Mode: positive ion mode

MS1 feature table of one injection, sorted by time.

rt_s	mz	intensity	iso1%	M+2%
159	948.488	4.4e3	-	-
159	789.906	4.3e3	80	-
159	678.066	4.2e3	-	-
159	646.340	4.0e3	-	-
159	647.055	3.9e3	-	-
159	905.074	3.7e3	-	-
159	904.673	3.3e3	-	-
159	796.569	3.2e3	48	-
159	753.894	3.0e3	58	-
159	190.089	2.9e3	-	-
159	593.438	2.9e3	-	-
159	948.684	2.5e3	-	-
159	905.270	2.5e3	-	-
159	257.975	1.1e4	-	-
160	393.209	1.6e4	15	-
160	388.253	1.5e4	18	-
160	371.226	6.7e3	-	-
160	594.107	1.7e4	-	-
160	593.706	1.5e4	16	-
160	594.308	1.2e4	-	-
160	495.260	7.6e3	-	-
160	594.508	5.7e3	-	-
160	494.923	4.5e3	-	-
160	713.625	3.1e3	-	-
160	362.242	2.9e3	-	-
160	751.873	2.8e3	-	-
160	601.694	2.5e3	-	-
160	742.130	8.9e3	54	-
160	571.101	8.3e3	-	-
160	571.297	7.9e3	-	-
160	495.089	6.3e3	-	-
160	741.878	5.7e3	144	-
160	570.898	4.9e3	-	-
160	571.501	4.7e3	-	-
160	823.592	3.7e3	49	-
160	236.070	3.6e3	-	-
160	256.954	3.3e3	-	-
160	601.499	2.8e3	-	-
160	618.072	2.8e3	-	-
160	751.613	2.5e3	-	-
160	713.370	2.5e3	124	-
161	888.783	6.8e3	134	-
161	706.082	5.4e3	-	-
161	706.228	5.0e3	-	-
161	706.367	4.5e3	-	-
161	728.041	4.2e3	96	-
161	676.328	4.1e3	-	-
161	705.941	3.9e3	-	-
161	271.916	3.8e3	-	-
161	727.877	3.5e3	125	-
161	618.079	3.5e3	-	-
161	706.514	2.7e3	-	-
161	701.969	2.5e3	-	-
161	618.202	2.5e3	-	-
161	699.355	1.3e4	-	-
161	699.103	9.6e3	100	-
161	676.579	6.7e3	-	-
161	699.853	5.3e3	-	-
161	617.953	3.7e3	-	-
161	624.326	3.5e3	-	-
161	617.827	3.0e3	-	-
161	823.423	2.9e3	129	-
161	708.840	2.9e3	47	-
161	272.186	1.7e4	17	-
161	377.146	4.1e3	-	-
161	624.188	3.1e3	-	-
161	241.999	2.9e3	-	-
161	215.125	1.4e4	-	-
161	279.092	6.4e3	-	-
161	605.308	4.3e3	69	-
161	336.196	4.3e3	-	-
161	387.153	4.0e3	-	-
161	624.473	3.8e3	-	-
161	627.294	3.8e3	-	-
162	328.157	6.7e3	36	-
162	450.502	5.9e3	-	-
162	450.250	5.5e3	52	-
162	627.288	3.6e3	-	-
162	792.982	4.4e3	43	-
162	829.998	4.0e3	69	-
162	763.371	3.3e3	-	-
162	688.336	2.7e3	-	-
162	905.021	2.4e3	-	-
162	766.561	1.8e4	8	-
162	787.368	1.5e4	50	-
162	766.360	1.5e4	18	-
162	147.091	1.4e4	11	-
162	957.949	1.3e4	14	-
162	787.117	9.6e3	130	-
162	957.698	9.2e3	108	-
162	766.959	8.2e3	-	-
162	830.397	7.9e3	-	-
162	793.380	7.5e3	-	-
162	793.181	7.3e3	-	-
162	630.097	6.7e3	-	-
162	830.196	6.3e3	19	-
162	958.446	6.3e3	-	-
162	766.158	5.2e3	-	-
162	793.588	5.1e3	-	-
162	830.798	5.1e3	-	-
162	953.952	5.1e3	-	-
162	629.898	4.4e3	-	-
162	796.860	4.2e3	58	-
162	630.500	4.1e3	-	-
162	967.429	3.8e3	61	-
162	967.181	3.5e3	99	-
162	393.757	3.4e3	45	-
162	783.628	3.4e3	-	-
162	763.165	3.3e3	-	-
162	763.564	3.3e3	-	-
162	904.823	3.3e3	-	-
162	773.949	3.2e3	-	-
162	915.193	2.8e3	102	-
162	207.124	2.8e3	-	-
162	639.134	2.7e3	-	-
162	873.427	2.7e3	57	-
162	963.192	2.7e3	102	-
162	301.076	2.6e3	-	-
162	904.624	2.6e3	-	-
162	796.606	2.6e3	129	-
163	947.960	1.5e4	-	-
163	766.760	1.4e4	-	-
163	949.209	1.4e4	-	-
163	830.599	6.6e3	-	-
163	630.298	6.5e3	-	-
163	330.205	5.3e3	-	-
163	767.162	4.7e3	-	-
163	774.150	4.4e3	-	-
163	953.705	4.0e3	106	-
163	991.222	3.8e3	79	-
163	991.473	3.6e3	61	-
163	915.448	3.6e3	-	-
163	774.348	3.4e3	-	-
163	783.376	3.4e3	75	-
163	793.779	3.2e3	-	-
163	493.784	3.1e3	55	-
163	963.441	2.8e3	72	-
163	954.445	2.6e3	-	-
163	755.367	3.8e3	-	-
163	755.567	3.6e3	-	-
163	638.969	3.2e3	-	-
163	258.133	2.7e3	-	-
163	771.154	2.6e3	-	-
163	749.372	9.8e3	50	-
163	749.123	6.2e3	121	-
163	755.770	3.0e3	-	-
164	736.764	3.5e3	-	-
164	736.163	1.4e4	-	-
164	736.363	1.1e4	-	-
164	735.962	1.0e4	17	-
164	919.950	9.2e3	11	-
164	919.701	7.0e3	100	-
164	736.560	6.1e3	-	-
164	920.451	4.3e3	-	-
164	491.933	4.2e3	95	-
164	735.765	4.1e3	-	-
164	743.751	3.3e3	-	-
164	144.998	3.1e3	-	-
164	743.951	3.0e3	-	-
164	919.451	2.7e3	-	-
164	737.389	2.5e3	71	-
165	257.975	1.0e4	-	-
165	681.596	4.4e3	-	-
165	478.489	3.9e3	31	-
165	545.680	2.8e3	-	-
165	245.914	2.5e3	-	-
165	637.310	2.5e3	89	-
165	432.280	2.0e4	18	-
165	437.236	1.5e4	18	-
165	415.254	4.7e3	-	-
165	478.236	4.5e3	52	-
165	538.783	4.3e3	34	-
165	274.965	4.3e3	-	-
165	538.533	3.8e3	75	-
165	545.481	3.4e3	-	-
166	300.199	1.2e4	32	-
166	231.910	5.8e3	-	-
166	145.001	3.4e3	-	-
166	360.236	5.3e3	22	-
166	220.023	3.8e3	-	-
166	688.770	3.2e3	65	-
166	195.958	2.6e3	-	-
166	343.130	1.9e4	13	-
166	215.092	5.1e3	-	-
166	218.977	3.2e3	-	-
167	911.948	4.8e3	80	-
168	441.786	4.5e3	56	-
168	236.070	3.1e3	-	-
168	239.966	1.1e4	-	-
168	555.361	3.5e3	29	-
168	145.005	3.3e3	-	-
169	257.979	1.1e4	-	-
169	695.039	4.2e3	108	-
169	245.914	2.6e3	-	-
170	476.305	1.5e4	23	-
170	481.259	8.0e3	22	-
170	241.999	2.7e3	-	-
170	218.977	3.0e3	-	-
170	195.963	2.6e3	-	-
171	257.161	8.8e3	-	-
